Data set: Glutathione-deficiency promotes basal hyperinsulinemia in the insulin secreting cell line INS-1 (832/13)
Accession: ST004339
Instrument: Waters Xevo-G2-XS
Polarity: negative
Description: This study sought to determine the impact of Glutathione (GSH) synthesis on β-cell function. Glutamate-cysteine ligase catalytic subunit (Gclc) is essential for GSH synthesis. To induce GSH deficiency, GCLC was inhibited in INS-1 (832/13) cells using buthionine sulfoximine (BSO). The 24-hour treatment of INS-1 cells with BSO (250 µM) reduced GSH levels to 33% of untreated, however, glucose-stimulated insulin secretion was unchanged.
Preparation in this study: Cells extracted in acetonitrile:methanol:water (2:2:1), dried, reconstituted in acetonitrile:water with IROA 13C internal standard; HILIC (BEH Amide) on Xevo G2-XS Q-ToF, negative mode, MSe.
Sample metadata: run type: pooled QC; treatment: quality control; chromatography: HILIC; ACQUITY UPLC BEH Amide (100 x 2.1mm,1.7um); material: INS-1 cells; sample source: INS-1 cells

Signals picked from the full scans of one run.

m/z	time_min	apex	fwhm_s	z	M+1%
353.194	0.57	1.1e4	2	-	-
430.147	0.57	1.0e4	2	-	-
681.526	0.57	1.0e4	2	-	-
551.468	0.57	1.0e4	1	-	-
611.448	0.57	5.8e3	2	-	-
99.924	0.57	5.5e3	4	-	-
313.151	0.57	8.1e4	2	1	20
469.308	0.57	5.4e4	1	-	-
429.080	0.57	5.1e4	1	-	-
138.018	0.57	4.4e4	1	-	-
998.689	0.57	3.0e4	2	1	62
1066.714	0.57	2.9e4	2	1	61
119.975	0.57	2.2e4	3	-	-
1064.699	0.57	2.2e4	2	1	73
639.300	0.57	1.8e4	2	-	-
437.401	0.57	1.7e4	2	-	-
154.946	0.57	1.1e4	2	-	-
76.969	0.57	7.7e3	1	-	-
505.266	0.57	6.9e3	2	-	-
517.337	0.57	5.8e3	2	-	-
434.235	0.58	9.1e4	1	1	26
415.252	0.58	5.4e4	1	-	-
1042.714	0.58	5.2e4	1	1	57
442.296	0.58	4.7e4	1	-	-
464.283	0.58	4.6e4	1	-	-
440.282	0.58	4.2e4	1	1	37
499.308	0.58	4.1e4	2	1	31
1040.700	0.58	3.9e4	2	1	60
462.266	0.58	3.8e4	1	-	-
466.299	0.58	3.7e4	1	-	-
435.238	0.58	3.2e4	3	-	-
1038.683	0.58	3.0e4	1	1	56
135.045	0.58	2.7e4	1	-	-
153.981	0.58	2.2e4	1	-	-
460.343	0.58	1.9e4	1	-	-
493.225	0.58	1.6e4	1	-	-
395.352	0.58	1.4e4	2	-	-
413.249	0.58	1.2e4	2	-	-
1015.689	0.58	1.2e4	1	-	-
183.139	0.58	1.0e4	1	-	-
